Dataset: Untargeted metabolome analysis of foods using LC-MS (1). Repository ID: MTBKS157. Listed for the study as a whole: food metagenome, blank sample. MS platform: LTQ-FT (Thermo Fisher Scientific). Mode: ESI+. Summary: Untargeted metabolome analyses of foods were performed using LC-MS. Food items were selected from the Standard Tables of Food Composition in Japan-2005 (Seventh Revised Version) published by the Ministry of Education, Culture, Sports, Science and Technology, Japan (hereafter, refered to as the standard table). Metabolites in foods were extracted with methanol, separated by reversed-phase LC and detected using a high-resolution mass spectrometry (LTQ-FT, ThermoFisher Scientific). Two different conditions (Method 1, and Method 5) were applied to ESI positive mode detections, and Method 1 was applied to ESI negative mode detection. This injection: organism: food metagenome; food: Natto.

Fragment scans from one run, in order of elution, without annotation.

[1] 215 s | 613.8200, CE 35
m/z 242.175=100|399.656=91

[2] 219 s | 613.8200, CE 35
m/z 165.174=100

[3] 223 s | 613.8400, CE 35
m/z 226.425=100|443.985=74

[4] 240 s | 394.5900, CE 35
m/z 380.986=100

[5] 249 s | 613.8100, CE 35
m/z 577.484=100

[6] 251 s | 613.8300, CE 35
m/z 357.088=100

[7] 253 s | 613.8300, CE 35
m/z 585.310=100

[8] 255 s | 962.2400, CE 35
m/z 694.184=100

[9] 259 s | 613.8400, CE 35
m/z 234.920=100

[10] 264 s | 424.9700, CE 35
m/z 235.496=100|352.272=39

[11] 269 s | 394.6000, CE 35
m/z 140.512=100|371.058=45

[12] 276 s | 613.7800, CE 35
m/z 175.467=57|275.397=100|378.809=81|596.324=87

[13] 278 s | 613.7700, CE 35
m/z 236.081=100|309.812=75|382.635=49

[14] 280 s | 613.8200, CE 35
m/z 579.007=100

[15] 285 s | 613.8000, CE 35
m/z 161.367=100

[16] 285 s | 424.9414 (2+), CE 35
m/z 106.960=100|348.117=49|492.195=33

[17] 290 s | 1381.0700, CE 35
m/z 374.311=100

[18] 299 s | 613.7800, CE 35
m/z 374.331=100

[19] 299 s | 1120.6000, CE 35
m/z 554.698=71|620.973=100

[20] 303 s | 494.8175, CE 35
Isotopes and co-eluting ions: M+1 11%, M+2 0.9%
m/z 453.947=100|471.311=11

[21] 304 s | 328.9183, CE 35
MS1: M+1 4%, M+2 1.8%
m/z 287.743=100

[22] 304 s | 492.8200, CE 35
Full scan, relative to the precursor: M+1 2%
m/z 355.242=30|363.931=20|379.009=10|379.845=4|384.670=7|420.652=7|446.967=7|451.301=12|451.910=100|463.141=33|464.173=40|469.260=13|471.697=40|473.254=26|474.328=8|475.101=23|479.868=7|483.113=12|484.482=10

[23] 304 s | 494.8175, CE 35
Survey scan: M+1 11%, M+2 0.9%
m/z 297.283=29|313.314=9|364.371=6|391.224=11|406.935=6|434.693=8|449.989=21|454.920=100|458.501=10|459.550=52|472.215=43|475.334=12|477.140=42|477.882=10|478.865=22|481.554=23|483.264=62

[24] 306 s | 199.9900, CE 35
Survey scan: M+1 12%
m/z 158.909=100|176.987=2|182.233=2

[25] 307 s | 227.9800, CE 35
m/z 186.921=100

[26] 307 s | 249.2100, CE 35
m/z 114.884=30|116.869=11|159.127=3|172.960=100|174.854=10|193.129=7|202.957=20|208.028=7|208.947=12|220.965=4|231.038=16

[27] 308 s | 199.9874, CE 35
m/z 158.935=100

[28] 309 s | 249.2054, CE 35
m/z 100.967=4|114.852=20|172.938=100|175.033=10|193.000=6|203.089=14|208.993=8|220.891=5|230.912=13|239.940=3

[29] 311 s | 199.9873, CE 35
m/z 158.924=100

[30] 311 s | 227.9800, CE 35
m/z 186.842=100

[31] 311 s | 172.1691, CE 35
m/z 130.870=100|153.959=5

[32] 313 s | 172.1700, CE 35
m/z 130.914=100|154.064=3|159.807=3

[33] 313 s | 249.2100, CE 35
m/z 100.924=2|114.873=33|116.929=6|172.874=100|174.906=12|180.152=4|203.013=7|207.008=3|207.960=2|208.776=3|220.976=4|230.849=21

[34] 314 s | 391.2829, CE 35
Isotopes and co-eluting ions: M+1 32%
m/z 148.946=100|150.017=85|166.897=50|260.034=27|261.180=30|261.931=16|263.830=10|279.098=45|280.081=70|302.739=21|304.818=9|332.977=15|347.338=13|352.074=19|357.048=11|374.995=12

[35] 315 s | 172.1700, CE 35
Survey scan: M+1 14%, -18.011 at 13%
m/z 112.878=4|130.895=100|148.908=3|153.984=7

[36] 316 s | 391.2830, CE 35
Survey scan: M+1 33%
m/z 148.930=100|149.895=30|166.878=46|168.055=20|192.967=3|257.273=12|259.004=6|260.889=16|261.790=13|278.820=18|280.005=39|290.089=5|333.165=16|334.332=12|349.853=3|350.962=14|356.145=4|362.358=4|363.787=7|369.109=4|371.127=4|375.208=4

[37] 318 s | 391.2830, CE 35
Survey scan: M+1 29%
m/z 148.880=100|150.046=28|167.031=24|167.858=20|260.069=14|260.920=21|261.895=12|279.181=29|280.080=57|289.045=5|314.910=5|319.147=14|347.860=14|348.852=8|351.199=4|361.309=8|364.002=4|369.865=3|374.312=16

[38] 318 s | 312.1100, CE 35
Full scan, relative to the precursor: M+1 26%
m/z 135.109=2|234.061=4|253.049=3|265.183=3|265.951=4|266.885=5|270.789=100|274.319=7|283.954=4|291.291=9|295.164=4

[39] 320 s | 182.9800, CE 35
m/z 139.045=2|141.957=100

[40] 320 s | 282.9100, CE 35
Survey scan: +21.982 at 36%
m/z 120.893=5|241.860=100|265.175=3

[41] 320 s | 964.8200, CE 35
m/z 477.706=61|484.060=55|948.539=100

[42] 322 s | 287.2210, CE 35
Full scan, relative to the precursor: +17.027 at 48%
m/z 136.036=3|168.968=9|188.184=3|199.053=7|218.138=3|223.003=5|224.997=9|241.166=6|242.897=4|245.264=12|245.893=100|263.703=3|269.101=15

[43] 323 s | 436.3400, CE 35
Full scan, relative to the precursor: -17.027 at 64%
m/z 364.871=4|390.347=17|391.081=100|394.952=2|415.761=2|416.854=5|417.978=16

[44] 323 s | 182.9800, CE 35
m/z 141.895=100

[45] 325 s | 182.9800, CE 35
m/z 141.899=100|159.538=3

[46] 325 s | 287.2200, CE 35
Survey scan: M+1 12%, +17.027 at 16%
m/z 181.063=23|206.792=13|225.166=27|243.029=18|245.861=100|256.981=14|269.259=48

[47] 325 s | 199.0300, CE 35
m/z 81.977=13|82.992=31|93.910=10|94.979=20|97.029=64|106.940=38|109.073=23|109.949=18|111.014=50|114.011=46|121.052=76|122.863=16|125.165=27|128.157=37|128.988=15|143.186=19|153.153=13|155.033=79|157.971=100|162.806=19|180.185=31|181.031=50

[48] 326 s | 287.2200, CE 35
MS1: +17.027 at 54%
m/z 112.914=10|197.089=4|215.049=10|223.026=3|225.155=7|244.836=37|245.864=75|269.257=100

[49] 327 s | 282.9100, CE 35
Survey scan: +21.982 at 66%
m/z 95.077=2|132.960=3|135.151=4|163.163=4|202.840=3|241.279=5|241.933=100|253.262=2|262.896=3|265.030=18

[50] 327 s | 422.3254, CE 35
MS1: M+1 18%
m/z 148.880=2|279.046=2|290.811=3|379.311=4|380.930=3|386.329=3|391.009=100|397.702=5|399.399=5|403.835=6|408.060=5

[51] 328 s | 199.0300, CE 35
m/z 80.973=25|82.867=72|86.003=18|93.006=26|94.963=22|96.038=23|97.023=76|97.971=29|99.923=30|101.987=19|107.106=43|114.030=42|120.970=18|128.029=18|135.176=25|138.895=32|140.066=24|155.074=90|157.918=100|163.051=49|180.184=20|181.070=80

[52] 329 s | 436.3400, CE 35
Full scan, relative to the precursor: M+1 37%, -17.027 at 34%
m/z 237.923=4|260.997=4|279.287=2|335.061=4|390.996=100|400.711=5|418.079=2|419.096=5|422.814=4

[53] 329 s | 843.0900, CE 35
m/z 732.725=100|735.402=37

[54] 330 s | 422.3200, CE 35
m/z 257.925=2|308.806=4|339.153=5|362.449=18|381.791=9|391.046=100|405.140=19|408.164=31

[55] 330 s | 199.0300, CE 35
m/z 68.953=16|71.034=13|80.999=24|83.033=51|85.975=10|93.080=10|94.950=46|97.991=20|100.099=22|107.014=51|111.056=49|113.998=51|121.106=14|123.066=13|123.908=13|125.115=14|127.985=27|129.155=12|155.051=71|158.042=100|163.085=54|181.165=48

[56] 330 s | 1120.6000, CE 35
m/z 877.894=100

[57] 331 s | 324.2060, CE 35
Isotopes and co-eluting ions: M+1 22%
m/z 212.015=3|268.227=100

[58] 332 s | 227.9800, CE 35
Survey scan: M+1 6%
m/z 186.927=100

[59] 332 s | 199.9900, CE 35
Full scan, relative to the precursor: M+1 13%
m/z 158.826=100

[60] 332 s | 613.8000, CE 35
m/z 356.995=32|487.325=16|526.429=100|557.352=25|572.645=65|595.716=33

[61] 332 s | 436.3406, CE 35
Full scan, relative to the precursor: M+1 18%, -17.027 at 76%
m/z 167.040=5|307.744=5|390.990=100|394.828=8|395.936=4|412.908=4|419.021=8|427.433=2

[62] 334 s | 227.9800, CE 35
m/z 186.944=100

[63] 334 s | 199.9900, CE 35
m/z 158.893=100
